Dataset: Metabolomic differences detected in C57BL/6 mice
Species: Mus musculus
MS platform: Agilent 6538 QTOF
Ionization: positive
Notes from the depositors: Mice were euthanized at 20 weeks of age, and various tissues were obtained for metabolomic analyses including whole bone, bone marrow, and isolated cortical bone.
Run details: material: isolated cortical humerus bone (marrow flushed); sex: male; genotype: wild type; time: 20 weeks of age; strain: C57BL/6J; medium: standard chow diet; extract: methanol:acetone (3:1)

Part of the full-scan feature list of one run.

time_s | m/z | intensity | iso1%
11 | 124.082 | 5.5e4 | -
11 | 100.109 | 2.9e4 | 9
11 | 150.123 | 1.9e4 | 19
14 | 103.952 | 8.5e4 | -
14 | 105.951 | 4.1e4 | -
14 | 103.127 | 1.9e4 | -
17 | 136.110 | 3.9e4 | -
17 | 226.948 | 2.4e4 | 6
18 | 158.959 | 1.7e4 | -
21 | 122.095 | 1.5e5 | -
21 | 135.001 | 1.4e4 | -
24 | 123.088 | 9.2e4 | -
51 | 659.281 | 1.5e4 | 33
53 | 521.299 | 4.5e4 | -
53 | 383.215 | 1.6e4 | -
53 | 360.219 | 1.6e4 | -
55 | 609.355 | 5.6e4 | -
55 | 375.210 | 1.5e4 | -
56 | 478.313 | 8.8e4 | 38
56 | 653.374 | 2.7e4 | -
59 | 460.262 | 5.9e5 | 27
59 | 500.384 | 6.0e4 | 45
59 | 512.412 | 5.1e4 | 31
59 | 103.952 | 3.6e4 | -
59 | 554.454 | 2.6e4 | -
59 | 510.430 | 2.0e4 | -
59 | 598.476 | 1.9e4 | -
59 | 105.951 | 1.8e4 | -
59 | 697.402 | 1.6e4 | -
60 | 625.385 | 4.0e6 | 32
60 | 648.459 | 2.8e6 | 36
60 | 581.354 | 2.7e6 | 32
60 | 560.407 | 2.6e6 | 32
60 | 537.333 | 2.0e6 | 29
60 | 620.428 | 1.9e6 | 35
60 | 576.401 | 1.3e6 | 33
60 | 516.380 | 1.1e6 | 30
60 | 493.306 | 1.0e6 | 27
60 | 605.438 | 9.8e5 | 21
60 | 415.208 | 5.8e5 | 28
60 | 532.379 | 5.7e5 | 33
60 | 472.353 | 4.3e5 | 30
60 | 851.391 | 3.9e5 | 52
60 | 676.493 | 3.3e5 | 39
60 | 449.279 | 3.1e5 | 26
60 | 632.467 | 2.8e5 | 39
60 | 488.290 | 2.4e5 | 32
60 | 119.082 | 1.7e5 | 13
60 | 400.334 | 1.5e5 | -
60 | 544.411 | 1.4e5 | 35
60 | 641.358 | 1.3e5 | 36
60 | 530.303 | 1.1e5 | -
60 | 405.255 | 9.8e4 | 25
60 | 618.446 | 7.9e4 | -
60 | 426.351 | 7.4e4 | -
60 | 595.374 | 7.1e4 | 32
60 | 559.378 | 6.8e4 | -
60 | 603.404 | 6.8e4 | -
60 | 589.441 | 6.7e4 | -
60 | 515.353 | 5.7e4 | -
60 | 574.424 | 5.5e4 | -
60 | 130.155 | 5.3e4 | -
60 | 630.448 | 4.7e4 | 39
60 | 556.437 | 4.6e4 | -
60 | 551.346 | 4.5e4 | 33
60 | 674.477 | 4.4e4 | -
60 | 600.460 | 4.4e4 | 37
60 | 663.476 | 4.3e4 | -
60 | 444.324 | 4.3e4 | -
60 | 372.238 | 4.3e4 | -
60 | 718.500 | 4.2e4 | -
60 | 468.386 | 4.2e4 | 32
60 | 100.109 | 4.2e4 | -
60 | 553.308 | 3.9e4 | 33
60 | 138.097 | 3.9e4 | -
60 | 640.398 | 3.8e4 | -
60 | 621.538 | 3.8e4 | -
60 | 590.420 | 3.8e4 | 40
60 | 471.326 | 3.6e4 | -
60 | 456.361 | 3.6e4 | 31
60 | 150.123 | 3.3e4 | -
60 | 281.133 | 3.1e4 | 15
60 | 132.075 | 2.8e4 | -
60 | 572.433 | 2.7e4 | 37
60 | 628.493 | 2.5e4 | 40
60 | 139.109 | 2.5e4 | -
60 | 635.444 | 2.4e4 | -
60 | 142.119 | 2.3e4 | -
60 | 214.248 | 2.3e4 | -
60 | 807.416 | 2.2e4 | -
60 | 507.324 | 2.2e4 | -
60 | 542.400 | 2.1e4 | -
60 | 358.222 | 2.0e4 | -
60 | 791.427 | 2.0e4 | 50
60 | 546.392 | 2.0e4 | -
60 | 528.406 | 1.9e4 | 41
60 | 741.426 | 1.7e4 | 46
60 | 121.098 | 1.6e4 | -
60 | 614.474 | 1.5e4 | -
60 | 416.328 | 1.5e4 | -
60 | 642.503 | 1.4e4 | -
60 | 599.335 | 1.4e4 | -
60 | 823.364 | 1.4e4 | 54
60 | 152.102 | 1.4e4 | -
62 | 669.410 | 2.7e6 | 36
62 | 245.133 | 5.3e5 | 11
62 | 124.082 | 3.5e5 | 8
62 | 289.155 | 2.8e5 | 14
62 | 438.187 | 2.4e5 | 19
62 | 720.515 | 1.8e5 | -
62 | 683.421 | 9.8e4 | -
62 | 706.497 | 9.0e4 | -
62 | 597.336 | 8.9e4 | -
62 | 136.110 | 7.3e4 | -
62 | 764.539 | 7.3e4 | -
62 | 268.205 | 3.9e4 | 17
62 | 135.077 | 3.3e4 | -
62 | 186.109 | 3.2e4 | -
62 | 679.472 | 3.1e4 | 30
62 | 437.307 | 2.5e4 | -
62 | 714.552 | 2.3e4 | -
62 | 170.114 | 2.1e4 | -
62 | 432.231 | 2.0e4 | 31
62 | 353.223 | 1.9e4 | -
62 | 134.093 | 1.5e4 | -
62 | 148.110 | 1.4e4 | -
62 | 107.081 | 1.4e4 | -
62 | 377.220 | 1.3e4 | -
63 | 692.488 | 2.4e6 | 39
63 | 664.453 | 2.1e6 | 37
63 | 122.095 | 3.0e5 | -
63 | 685.386 | 1.5e5 | 40
63 | 474.252 | 6.1e4 | 32
63 | 751.316 | 4.0e4 | 43
63 | 735.321 | 3.8e4 | 50
63 | 644.488 | 3.2e4 | 41
63 | 103.074 | 2.9e4 | -
63 | 616.459 | 2.7e4 | -
63 | 808.562 | 2.3e4 | -
63 | 267.175 | 2.2e4 | -
63 | 284.203 | 1.9e4 | -
64 | 102.127 | 2.5e5 | -
64 | 312.230 | 1.7e5 | -
64 | 722.495 | 6.5e4 | 44
64 | 453.164 | 5.8e4 | 29
66 | 708.476 | 1.3e6 | 40
66 | 713.437 | 1.1e6 | 39
66 | 729.410 | 1.4e5 | 43
66 | 750.525 | 7.7e4 | 45
66 | 313.239 | 2.8e4 | -
66 | 176.025 | 1.7e4 | -
67 | 736.510 | 2.0e6 | 40
67 | 628.336 | 3.7e4 | 41
68 | 688.513 | 2.9e4 | 37
68 | 660.478 | 1.6e4 | -
70 | 766.521 | 3.1e4 | 48
70 | 262.196 | 2.3e4 | 19
70 | 232.149 | 1.5e4 | -
71 | 794.551 | 6.0e4 | 45
71 | 560.539 | 4.6e4 | -
71 | 377.227 | 1.6e4 | 31
73 | 780.536 | 1.0e6 | 42
73 | 752.509 | 5.1e5 | 42
73 | 773.431 | 6.2e4 | 43
75 | 604.429 | 2.1e6 | -
75 | 597.336 | 4.6e4 | -
75 | 598.331 | 1.8e4 | -
77 | 605.575 | 3.2e4 | -
78 | 174.143 | 4.4e5 | -
78 | 356.256 | 6.8e4 | 19
78 | 732.542 | 2.1e4 | 41
78 | 137.041 | 1.6e4 | -
79 | 648.459 | 3.3e6 | 35
79 | 192.155 | 9.5e5 | 10
79 | 662.473 | 9.4e4 | 41
79 | 156.135 | 7.1e4 | 10
79 | 116.102 | 5.1e4 | -
79 | 649.602 | 5.1e4 | -
79 | 838.573 | 4.9e4 | 50
79 | 175.150 | 4.6e4 | -
79 | 393.219 | 3.8e4 | 27
79 | 444.272 | 3.0e4 | 26
79 | 400.250 | 2.4e4 | 24
81 | 824.562 | 7.1e5 | 44
81 | 625.385 | 6.0e5 | 34
81 | 134.113 | 2.9e4 | -
82 | 337.123 | 7.5e4 | 18
82 | 817.457 | 3.7e4 | 43
82 | 267.056 | 3.7e4 | 13
82 | 342.205 | 2.4e4 | 24
82 | 265.076 | 2.4e4 | -
83 | 321.123 | 1.7e5 | 17
83 | 706.497 | 8.3e4 | -
85 | 692.488 | 2.4e6 | 39
85 | 437.190 | 1.3e5 | -
85 | 685.386 | 1.1e5 | 39
85 | 683.421 | 3.4e4 | 41
85 | 488.298 | 2.1e4 | 26
85 | 776.568 | 1.5e4 | 38
86 | 669.410 | 1.2e6 | 36
